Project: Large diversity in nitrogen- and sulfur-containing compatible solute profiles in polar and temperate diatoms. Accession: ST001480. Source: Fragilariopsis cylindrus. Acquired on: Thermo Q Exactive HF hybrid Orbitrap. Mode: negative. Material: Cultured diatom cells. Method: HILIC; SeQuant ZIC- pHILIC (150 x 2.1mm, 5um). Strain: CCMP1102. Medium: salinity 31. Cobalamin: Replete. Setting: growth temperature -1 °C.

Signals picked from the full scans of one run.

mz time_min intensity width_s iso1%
238.128 9.43 3.3e4 12 -
144.869 9.45 5.1e5 22 -
148.863 9.45 1.6e5 29 -
293.115 9.45 6.8e4 14 -
328.169 9.45 6.1e4 13 -
252.942 9.45 5.4e4 20 -
173.828 9.45 4.0e4 20 -
97.040 9.45 3.8e4 9 -
128.998 9.45 2.8e4 5 -
146.866 9.46 4.5e5 27 -
175.072 9.46 3.8e5 14 9
162.842 9.46 1.6e5 25 -
150.032 9.46 1.1e5 8 -
103.998 9.46 8.0e4 16 -
257.939 9.46 7.9e4 43 -
152.883 9.46 5.5e4 20 -
152.029 9.46 5.1e4 9 -
293.176 9.46 5.0e4 11 -
146.054 9.46 4.7e4 20 -
108.919 9.46 4.2e4 12 -
106.922 9.46 3.5e4 11 -
187.097 9.48 4.4e5 14 -
130.888 9.48 2.1e5 21 -
268.801 9.48 5.3e4 7 -
110.024 9.48 3.9e4 10 -
336.899 9.48 3.7e4 8 -
304.082 9.48 3.4e4 8 -
250.049 9.48 2.9e4 11 -
179.034 9.49 3.0e5 13 -
89.969 9.49 1.2e5 29 -
131.045 9.49 6.0e4 26 -
260.024 9.49 5.9e4 6 -
207.979 9.49 5.1e4 10 -
170.996 9.49 3.9e4 19 -
179.860 9.49 3.8e4 8 -
203.093 9.49 3.6e4 12 -
216.099 9.51 4.5e5 15 12
96.921 9.51 2.7e5 21 -
136.051 9.51 2.2e5 7 -
128.891 9.51 1.9e5 21 -
96.976 9.51 8.5e4 14 -
138.859 9.51 6.8e4 37 -
201.089 9.51 4.7e4 13 -
99.969 9.51 4.7e4 30 -
113.035 9.51 4.7e4 19 -
209.976 9.51 4.6e4 5 -
223.074 9.51 4.5e4 7 -
134.071 9.51 4.4e4 12 -
174.067 9.51 4.0e4 6 -
239.106 9.51 3.6e4 8 -
241.084 9.51 3.4e4 7 -
230.105 9.51 3.3e4 6 -
191.093 9.51 3.1e4 6 -
137.046 9.51 3.1e4 9 -
98.955 9.51 2.4e4 7 -
135.044 9.52 1.3e5 15 -
166.835 9.52 7.2e4 17 -
104.024 9.52 4.0e4 11 -
107.037 9.52 3.8e4 8 -
60.984 9.54 2.1e5 6 -
142.972 9.54 1.7e5 19 -
195.976 9.54 1.6e5 23 -
193.979 9.54 1.0e5 12 -
121.099 9.54 5.3e4 10 -
184.007 9.55 3.3e5 100 -
125.899 9.55 6.2e4 35 -
125.945 9.55 5.7e4 15 -
131.889 9.55 4.3e4 12 -
74.939 9.57 2.9e5 30 -
60.869 9.57 1.4e5 8 -
404.114 9.57 4.0e4 6 -
91.966 9.57 2.9e4 11 -
218.040 9.58 4.5e5 13 -
119.049 9.58 1.8e5 16 -
87.971 9.58 1.8e5 23 -
144.969 9.58 7.4e4 26 -
123.948 9.58 5.7e4 21 -
228.089 9.58 3.8e4 15 -
140.975 9.60 1.9e5 18 -
168.077 9.60 1.2e5 15 -
197.973 9.60 7.8e4 14 -
79.956 9.63 1.5e5 11 -
61.027 9.63 7.4e4 5 -
256.237 9.63 4.9e4 13 -
215.033 9.66 5.7e4 7 -
364.890 9.66 5.3e4 7 -
389.556 9.66 4.9e4 12 -
171.077 9.66 4.7e4 14 -
116.024 9.66 4.5e4 6 -
185.010 9.66 3.2e4 10 -
211.001 9.67 3.7e5 13 -
131.023 9.67 1.8e5 13 -
262.105 9.67 1.6e5 10 -
212.928 9.67 7.1e4 23 -
291.964 9.67 6.6e4 8 -
161.056 9.67 6.2e4 13 -
209.934 9.69 2.1e5 35 -
330.919 9.69 1.7e5 11 -
145.061 9.69 1.7e5 16 -
164.839 9.69 1.4e5 22 -
133.013 9.69 1.1e5 10 -
205.083 9.70 5.1e5 16 -
246.110 9.70 2.1e5 9 -
79.956 9.70 2.0e5 6 -
168.009 9.70 1.8e5 13 -
259.130 9.70 1.7e5 12 -
163.039 9.70 1.4e5 14 -
314.906 9.70 9.2e4 7 -
114.901 9.70 7.6e4 9 -
225.017 9.72 6.1e5 13 -
168.012 9.72 2.4e5 14 -
144.029 9.72 1.5e5 9 -
312.909 9.72 1.3e5 9 -
168.836 9.72 1.3e5 14 -
227.508 9.72 1.2e5 12 -
333.142 9.72 8.2e4 7 -
245.115 9.72 7.6e4 7 -
226.969 9.73 4.2e5 12 -
67.018 9.73 3.5e5 14 -
101.023 9.73 3.4e5 18 -
289.967 9.73 1.1e5 8 -
547.019 9.73 1.1e5 7 -
376.119 9.73 9.9e4 5 -
377.086 9.73 8.0e4 11 -
201.088 9.73 7.0e4 7 -
125.899 9.73 5.1e4 7 -
99.008 9.75 6.7e5 13 -
216.088 9.75 6.5e5 8 -
71.013 9.75 5.8e5 14 -
147.029 9.75 5.0e5 13 -
335.034 9.75 4.5e5 8 -
87.008 9.75 4.2e5 17 -
161.008 9.75 1.9e5 13 -
83.013 9.75 1.3e5 11 -
241.094 9.75 1.1e5 3 -
242.104 9.75 1.1e5 11 -
260.126 9.75 9.6e4 4 -
111.008 9.75 8.4e4 12 -
159.040 9.75 7.3e4 10 -
60.983 9.76 7.2e5 7 -
130.040 9.76 4.5e5 16 -
133.051 9.76 3.4e5 10 -
239.004 9.76 2.2e5 5 -
414.975 9.76 1.8e5 10 -
112.998 9.76 1.7e5 33 -
503.055 9.76 1.5e5 4 -
172.830 9.76 1.4e5 9 -
173.082 9.76 1.3e5 13 -
525.037 9.76 1.3e5 8 -
88.987 9.76 9.8e4 11 -
108.936 9.76 7.2e4 13 -
170.833 9.78 2.4e5 11 -
122.035 9.78 2.4e5 11 -
169.833 9.79 6.4e5 7 -
167.836 9.79 5.4e5 8 -
279.053 9.79 2.5e5 7 -
381.023 9.79 2.3e5 6 -
359.041 9.79 2.0e5 4 -
197.808 9.79 1.7e5 8 -
137.891 9.79 1.5e5 11 -
335.044 9.79 1.4e5 5 -
60.869 9.81 5.7e5 9 -
171.831 9.81 3.6e5 7 -
271.068 9.81 3.5e5 8 -
134.035 9.81 3.0e5 16 -
327.057 9.81 2.2e5 6 -
282.931 9.81 1.4e5 11 -
145.013 9.81 9.1e4 5 -
177.078 9.82 2.1e5 10 -
172.062 9.82 1.6e5 14 -
192.988 9.82 1.5e5 5 -
116.024 9.82 1.5e5 10 -
88.003 9.82 1.4e5 12 -
364.985 9.82 1.2e5 4 -
207.030 9.82 8.8e4 8 -
61.017 9.84 2.8e5 32 -
114.935 9.84 2.8e5 16 -
117.018 9.85 1.9e5 33 -
346.872 9.85 1.9e5 18 -
84.008 9.85 1.7e5 18 -
116.071 9.85 1.2e5 8 -
161.083 9.85 9.1e4 9 -
91.029 9.87 7.6e5 16 -
92.024 9.87 6.8e5 12 -
148.051 9.87 4.6e5 15 -
68.013 9.87 4.3e5 10 -
82.040 9.87 4.2e5 12 -
110.035 9.87 4.0e5 5 -
136.051 9.87 3.7e5 14 -
157.051 9.87 3.6e5 12 -
111.055 9.87 2.8e5 13 -
124.051 9.87 2.6e5 14 -
159.067 9.87 2.6e5 12 -
191.056 9.87 2.5e5 21 -
108.019 9.87 2.4e5 17 -
99.019 9.87 2.4e5 9 -
157.011 9.87 2.2e5 17 -
65.997 9.87 2.2e5 16 -
147.067 9.87 2.2e5 9 -
125.035 9.87 2.0e5 15 -
